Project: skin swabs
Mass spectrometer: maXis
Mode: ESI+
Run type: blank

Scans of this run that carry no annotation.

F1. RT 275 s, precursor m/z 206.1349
mass: [142.116, 170.114, 188.125, 206.137]
y: [37, 18, 50, 100]

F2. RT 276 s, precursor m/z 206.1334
mass: [76.071, 102.052, 103.093, 168.104, 170.114, 201.007]
y: [55, 100, 77, 52, 56, 40]

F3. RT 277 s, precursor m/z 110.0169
mass: [77.999, 87.003, 90.010, 100.041, 110.018]
y: [83, 100, 88, 28, 71]

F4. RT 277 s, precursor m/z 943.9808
mass: [228.118, 307.164, 308.277, 360.974, 363.993, 384.767, 393.169, 413.950, 433.061, 434.966, 473.665, 490.031, 495.892, 519.247, 610.502, 662.258, 751.413, 766.667, 788.030, 835.780, 850.703, 941.189]
y: [60, 66, 37, 37, 50, 75, 57, 60, 42, 35, 41, 59, 38, 73, 66, 62, 34, 37, 40, 40, 37, 100]

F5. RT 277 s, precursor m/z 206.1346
mass: [103.064, 112.089, 170.112, 178.093, 181.014, 188.127, 206.137]
y: [10, 10, 6, 8, 8, 14, 100]

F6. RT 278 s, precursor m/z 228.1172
mass: [152.119, 175.153, 228.121]
y: [26, 42, 100]

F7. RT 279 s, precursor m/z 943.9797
mass: [199.176, 200.067, 228.118, 235.102, 294.068, 312.843, 344.843, 347.222, 351.210, 371.226, 381.208, 388.184, 407.039, 437.120, 530.284, 755.599, 804.826, 844.835, 845.812, 852.899, 929.062, 941.523]
y: [73, 50, 76, 53, 43, 43, 84, 61, 100, 83, 53, 72, 53, 64, 47, 53, 71, 53, 66, 50, 45, 61]

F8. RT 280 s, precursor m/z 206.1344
mass: [102.050, 169.014, 188.124, 191.099, 206.138]
y: [14, 9, 24, 9, 100]

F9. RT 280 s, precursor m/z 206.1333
mass: [86.068, 103.057, 187.024, 188.126, 189.107]
y: [39, 33, 28, 100, 40]

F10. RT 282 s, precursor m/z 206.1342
mass: [172.038, 188.123, 206.134]
y: [14, 20, 100]

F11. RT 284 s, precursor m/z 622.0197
mass: [241.942, 243.933, 247.994, 248.807, 267.940, 280.066, 287.064, 289.934, 290.911, 291.909, 320.013, 333.938, 363.154, 388.009, 393.969, 413.983, 471.802, 477.991, 479.840, 535.012, 540.014, 558.972]
y: [37, 24, 28, 29, 30, 23, 28, 29, 34, 32, 25, 25, 28, 26, 40, 26, 27, 36, 27, 29, 100, 34]

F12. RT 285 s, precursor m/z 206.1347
mass: [76.065, 102.051, 187.109, 206.135]
y: [8, 11, 15, 100]

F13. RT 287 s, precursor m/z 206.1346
mass: [76.072, 95.047, 162.987, 163.092, 188.129, 190.846, 195.109, 206.136]
y: [10, 10, 5, 8, 7, 3, 8, 100]

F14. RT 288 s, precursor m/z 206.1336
mass: [102.053, 112.072, 117.932, 170.113, 188.127, 206.137]
y: [10, 8, 14, 12, 19, 100]

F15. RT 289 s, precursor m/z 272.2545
mass: [148.041, 201.039, 232.999, 248.971, 254.256, 254.883, 266.906, 272.256]
y: [28, 25, 31, 11, 81, 38, 5, 100]

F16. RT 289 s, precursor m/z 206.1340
mass: [76.073, 112.076, 170.115, 188.128, 189.129, 206.135]
y: [9, 9, 15, 10, 7, 100]

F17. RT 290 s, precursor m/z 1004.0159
mass: [228.127, 309.185, 442.196, 451.883, 502.208, 638.899, 680.284, 698.942, 709.310, 724.090, 756.238, 763.706, 778.865, 806.126, 820.259, 820.470, 885.983, 923.501, 943.983, 944.996, 959.324, 965.078]
y: [14, 21, 10, 9, 10, 9, 9, 8, 11, 7, 7, 9, 7, 8, 11, 9, 13, 11, 100, 24, 9, 7]

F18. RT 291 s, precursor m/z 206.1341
mass: [80.949, 170.111, 170.133, 187.025, 188.123, 206.135]
y: [16, 15, 16, 14, 12, 100]

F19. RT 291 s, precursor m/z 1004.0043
mass: [204.089, 212.849, 229.122, 367.248, 374.877, 397.110, 402.688, 535.813, 617.359, 679.607, 690.947, 780.750, 810.473, 875.427, 897.013, 921.995, 943.988, 944.976, 946.012, 955.212, 999.153]
y: [17, 18, 16, 19, 8, 12, 7, 14, 15, 8, 26, 14, 12, 13, 7, 11, 100, 20, 8, 19, 21]

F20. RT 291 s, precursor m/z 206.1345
mass: [102.054, 188.131, 206.136]
y: [17, 15, 100]

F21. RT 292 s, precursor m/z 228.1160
mass: [142.962, 169.002, 186.959, 186.985, 228.118]
y: [10, 14, 8, 3, 100]

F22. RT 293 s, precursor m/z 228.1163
mass: [98.058, 228.118]
y: [12, 100]

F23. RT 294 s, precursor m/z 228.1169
mass: [96.934, 149.913, 181.154, 186.969, 187.076, 193.152, 204.921, 213.010, 228.118]
y: [18, 4, 12, 16, 8, 17, 10, 13, 100]

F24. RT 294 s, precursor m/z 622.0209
mass: [152.873, 174.987, 208.946, 227.920, 228.118, 228.916, 264.921, 267.999, 274.932, 311.942, 331.976, 337.013, 393.972, 394.952, 413.076, 457.992, 475.979, 510.823, 540.114, 551.162, 558.048, 622.023]
y: [7, 12, 7, 8, 11, 7, 9, 12, 7, 11, 7, 9, 9, 7, 6, 8, 7, 8, 7, 6, 8, 100]

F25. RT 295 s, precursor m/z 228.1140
mass: [169.121, 173.910, 173.941, 191.018, 199.942, 228.118]
y: [25, 11, 19, 11, 5, 100]

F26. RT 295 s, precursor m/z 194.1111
mass: [134.884, 135.042, 138.904, 169.983]
y: [9, 100, 57, 39]

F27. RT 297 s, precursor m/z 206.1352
mass: [96.079, 113.059, 188.109, 188.131, 206.138]
y: [11, 12, 7, 7, 100]

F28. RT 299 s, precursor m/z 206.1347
mass: [102.056, 135.053, 170.130, 188.123, 206.136]
y: [14, 12, 2, 27, 100]

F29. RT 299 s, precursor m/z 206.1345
mass: [76.081, 80.948, 170.193, 181.969, 188.121, 206.136]
y: [8, 9, 11, 12, 8, 100]

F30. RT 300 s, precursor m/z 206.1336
mass: [102.055, 170.102, 171.135, 175.113, 188.125, 189.908, 206.134]
y: [12, 9, 12, 10, 16, 4, 100]

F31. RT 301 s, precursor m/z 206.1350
mass: [76.070, 102.054, 124.077, 141.067, 163.062, 170.113, 206.138]
y: [7, 5, 5, 6, 7, 7, 100]

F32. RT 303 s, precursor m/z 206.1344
mass: [95.060, 187.030, 188.123, 206.135]
y: [18, 5, 15, 100]

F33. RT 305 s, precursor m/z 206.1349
mass: [102.053, 170.501, 206.136]
y: [14, 3, 100]

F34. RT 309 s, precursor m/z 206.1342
mass: [166.861, 170.116, 188.124, 206.137]
y: [7, 13, 30, 100]

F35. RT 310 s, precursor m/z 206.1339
mass: [102.050, 112.073, 155.021, 160.893, 170.115, 206.137]
y: [19, 21, 21, 19, 23, 100]

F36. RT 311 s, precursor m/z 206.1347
mass: [167.008, 170.122, 188.128, 189.129, 206.135]
y: [16, 20, 22, 16, 100]

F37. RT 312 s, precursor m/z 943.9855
mass: [228.121, 229.122, 312.748, 392.870, 405.174, 409.156, 433.188, 453.927, 589.180, 668.573, 687.992, 718.761, 722.387, 784.746, 788.943, 858.534, 870.675, 880.933, 883.748, 902.116, 909.764, 943.999]
y: [8, 7, 13, 7, 13, 6, 5, 8, 12, 8, 11, 8, 9, 10, 9, 8, 8, 8, 7, 11, 8, 100]

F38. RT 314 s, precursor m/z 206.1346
mass: [102.052, 110.872, 170.115, 188.129, 190.095, 206.135]
y: [23, 4, 20, 19, 11, 100]

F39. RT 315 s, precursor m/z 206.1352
mass: [103.073, 127.097, 144.903, 175.118, 188.125, 206.138]
y: [6, 11, 4, 9, 23, 100]

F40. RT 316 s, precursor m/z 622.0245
mass: [168.010, 201.913, 212.910, 225.988, 229.917, 232.919, 290.934, 291.000, 311.946, 349.963, 395.967, 413.969, 475.985, 477.990, 540.008, 558.013, 561.035, 569.140, 581.385, 583.074, 603.231, 622.030]
y: [7, 8, 7, 7, 8, 5, 5, 5, 5, 5, 6, 10, 14, 6, 6, 6, 6, 6, 14, 8, 13, 100]

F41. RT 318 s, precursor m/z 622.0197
mass: [204.971, 225.927, 229.125, 232.914, 245.933, 289.953, 292.936, 346.095, 352.939, 393.963, 413.974, 457.998, 466.973, 496.004, 497.997, 517.973, 520.782, 538.787, 539.992, 547.004, 581.585, 601.844]
y: [30, 100, 36, 43, 41, 50, 40, 45, 43, 41, 43, 34, 40, 40, 40, 33, 53, 41, 39, 34, 48, 34]

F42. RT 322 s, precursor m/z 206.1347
mass: [102.055, 124.070, 125.985, 170.164, 188.126, 188.150, 206.133]
y: [7, 16, 15, 16, 46, 15, 100]

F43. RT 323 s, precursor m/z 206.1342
mass: [102.053, 102.058, 170.115, 188.121, 206.135]
y: [10, 12, 32, 4, 100]

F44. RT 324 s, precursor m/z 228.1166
mass: [80.946, 228.118]
y: [15, 100]

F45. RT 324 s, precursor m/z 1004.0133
mass: [228.225, 234.010, 357.080, 371.823, 407.202, 464.931, 478.230, 517.145, 616.286, 684.537, 685.850, 690.862, 759.081, 770.090, 833.096, 892.840, 943.995, 944.970, 945.007, 963.942, 1000.198]
y: [19, 12, 9, 3, 23, 4, 8, 12, 10, 9, 10, 5, 5, 5, 9, 9, 100, 8, 10, 7, 3]

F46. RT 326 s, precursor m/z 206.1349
mass: [166.975, 187.106, 188.120, 206.135]
y: [11, 2, 4, 100]

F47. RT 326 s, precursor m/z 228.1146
mass: [83.081, 146.962, 186.955]
y: [90, 76, 100]

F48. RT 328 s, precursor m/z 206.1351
mass: [80.952, 189.125, 206.138]
y: [10, 12, 100]

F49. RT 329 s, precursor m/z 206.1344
mass: [76.073, 102.054, 161.128, 170.117, 188.126, 206.137]
y: [9, 9, 7, 18, 15, 100]

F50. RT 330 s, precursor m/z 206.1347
mass: [76.073, 170.114, 188.091, 188.121, 188.156, 206.137]
y: [19, 19, 8, 26, 2, 100]

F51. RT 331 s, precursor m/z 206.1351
mass: [76.071, 125.985, 178.118, 190.079, 206.136]
y: [10, 20, 18, 6, 100]

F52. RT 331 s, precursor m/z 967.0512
mass: [198.109, 229.923, 348.123, 433.232, 433.945, 503.263, 517.696, 532.995, 582.873, 617.387, 675.987, 678.005, 714.363, 760.088, 789.999, 790.033, 837.337, 864.844, 922.013, 922.365, 922.995, 923.028]
y: [8, 9, 6, 13, 9, 6, 6, 7, 5, 6, 6, 8, 9, 7, 6, 12, 6, 8, 100, 6, 12, 17]

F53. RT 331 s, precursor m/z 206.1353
mass: [170.119, 188.119, 189.131, 206.137]
y: [5, 14, 8, 100]

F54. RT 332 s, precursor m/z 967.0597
mass: [228.119, 244.075, 247.013, 327.982, 430.797, 431.069, 550.848, 563.996, 565.946, 576.988, 583.958, 678.976, 748.847, 769.956, 789.980, 871.875, 872.080, 921.931, 922.021, 923.007, 924.012, 925.118]
y: [15, 10, 21, 14, 12, 12, 7, 14, 14, 6, 13, 9, 8, 15, 13, 6, 15, 25, 100, 19, 12, 7]

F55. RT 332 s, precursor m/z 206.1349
mass: [84.960, 125.073, 142.116, 164.104, 170.111, 188.132, 206.136]
y: [10, 12, 4, 14, 9, 10, 100]

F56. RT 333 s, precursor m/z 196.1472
mass: [89.040, 155.124, 155.945, 173.134, 174.971, 191.148, 196.151]
y: [21, 27, 12, 62, 15, 21, 100]

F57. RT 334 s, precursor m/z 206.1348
mass: [151.105, 171.118, 175.117, 188.128, 188.144]
y: [94, 81, 100, 97, 92]

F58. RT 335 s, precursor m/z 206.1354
mass: [80.946, 170.116, 188.133, 189.126, 206.136]
y: [15, 23, 28, 14, 100]

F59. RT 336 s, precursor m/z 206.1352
mass: [83.021, 102.053, 206.136]
y: [14, 21, 100]

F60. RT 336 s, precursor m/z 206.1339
mass: [125.987, 132.130, 146.115, 146.132, 170.127, 188.122, 206.137]
y: [13, 3, 5, 6, 16, 21, 100]

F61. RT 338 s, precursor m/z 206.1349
mass: [76.075, 100.035, 113.059, 126.093, 170.128, 188.122, 190.073, 206.135]
y: [48, 22, 25, 26, 41, 47, 32, 100]

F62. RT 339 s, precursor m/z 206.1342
mass: [109.030, 170.122, 172.093, 188.125, 206.135]
y: [22, 4, 4, 35, 100]

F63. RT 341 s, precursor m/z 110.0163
mass: [87.003, 88.000, 98.011, 98.877, 99.010, 110.015]
y: [100, 57, 51, 20, 61, 62]
